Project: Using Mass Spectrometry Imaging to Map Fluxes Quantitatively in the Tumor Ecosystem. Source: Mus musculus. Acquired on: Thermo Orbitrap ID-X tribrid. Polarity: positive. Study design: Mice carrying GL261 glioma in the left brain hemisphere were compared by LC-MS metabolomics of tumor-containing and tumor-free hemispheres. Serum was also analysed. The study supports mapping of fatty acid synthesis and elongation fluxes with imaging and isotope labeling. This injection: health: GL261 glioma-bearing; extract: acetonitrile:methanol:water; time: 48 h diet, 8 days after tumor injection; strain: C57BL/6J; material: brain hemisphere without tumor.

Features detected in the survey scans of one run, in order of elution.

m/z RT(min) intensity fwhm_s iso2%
259.045 5.76 3.2e4 11 -
81.044 5.76 3.0e4 39 -
180.065 5.76 1.6e4 13 -
574.095 5.76 1.5e4 13 -
579.111 5.76 1.1e4 13 -
126.066 5.76 9.1e3 9 -
133.063 5.76 7.6e3 10 -
139.050 5.76 5.0e3 15 -
391.961 5.76 4.8e3 11 -
534.860 5.76 4.2e3 8 -
124.059 5.76 3.6e3 21 -
152.107 5.76 2.4e3 12 -
121.966 5.79 5.7e4 19 -
365.113 5.79 1.0e4 12 -
106.052 5.79 8.9e3 12 -
368.123 5.79 8.8e3 12 -
311.101 5.79 8.2e3 24 -
188.070 5.79 7.9e3 23 -
391.111 5.79 7.5e3 13 -
474.893 5.79 6.4e3 11 -
189.087 5.79 4.9e3 24 -
99.055 5.79 4.3e3 10 -
547.916 5.79 4.3e3 10 -
330.130 5.79 4.3e3 8 -
451.927 5.79 4.2e3 15 -
115.050 5.79 4.1e3 17 -
179.085 5.79 2.6e3 10 -
117.032 5.79 2.5e3 15 -
176.128 5.83 3.1e4 8 -
269.094 5.83 2.2e4 12 -
270.097 5.83 2.0e4 12 -
247.129 5.83 1.9e4 10 -
213.073 5.83 1.9e4 17 -
370.129 5.83 1.5e4 12 -
114.091 5.83 1.5e4 22 -
369.126 5.83 1.4e4 10 -
268.090 5.83 1.2e4 13 -
265.080 5.83 1.0e4 13 -
267.087 5.83 9.9e3 13 -
469.938 5.83 9.1e3 13 -
183.026 5.83 7.5e3 8 -
406.132 5.83 7.2e3 10 -
107.060 5.83 6.4e3 13 -
371.133 5.83 6.3e3 8 -
372.136 5.83 5.6e3 8 -
552.872 5.83 5.3e3 10 -
113.071 5.83 4.9e3 13 -
132.077 5.83 4.7e3 8 -
394.333 5.83 4.4e3 21 -
367.119 5.83 4.2e3 10 -
373.950 5.83 4.0e3 8 -
248.032 5.83 3.7e3 17 -
128.953 5.83 3.5e3 8 -
222.097 5.83 3.2e3 10 -
267.083 5.83 2.6e3 8 -
127.073 5.86 4.6e4 15 -
138.091 5.86 2.6e4 21 -
388.139 5.86 2.3e4 11 -
130.159 5.86 2.3e4 17 -
192.116 5.86 1.9e4 8 -
170.057 5.86 1.9e4 11 -
193.120 5.86 1.9e4 8 -
191.113 5.86 1.5e4 10 -
596.217 5.86 1.0e4 11 -
88.076 5.86 1.0e4 20 -
89.060 5.86 1.0e4 15 -
266.084 5.86 1.0e4 10 -
83.060 5.86 8.5e3 13 -
123.080 5.86 8.0e3 8 -
203.139 5.86 7.8e3 23 -
394.159 5.86 7.6e3 8 -
226.180 5.86 7.3e3 21 -
84.044 5.86 7.3e3 24 -
288.203 5.86 6.3e3 8 -
151.096 5.86 6.1e3 8 -
274.187 5.86 5.4e3 8 -
170.118 5.86 5.2e3 13 -
263.074 5.86 5.0e3 11 -
152.071 5.86 4.7e3 24 -
256.092 5.86 3.3e3 8 -
112.087 5.86 3.3e3 17 -
213.092 5.86 2.9e3 8 -
168.077 5.89 4.0e4 10 -
389.142 5.89 3.1e4 11 -
126.066 5.89 2.5e4 13 -
393.156 5.89 1.4e4 10 -
95.060 5.89 1.4e4 11 -
163.116 5.89 8.2e3 10 -
118.065 5.89 7.3e3 8 -
248.035 5.89 6.5e3 8 -
203.183 5.89 3.4e3 15 -
236.123 5.92 5.4e4 11 -
235.120 5.92 2.7e4 9 -
290.080 5.92 1.1e4 10 -
206.048 5.92 8.6e3 8 -
601.234 5.92 6.3e3 10 -
125.107 5.92 5.0e3 24 -
148.004 5.95 6.8e4 18 -
773.077 5.95 3.4e4 9 -
398.033 5.95 3.1e4 11 -
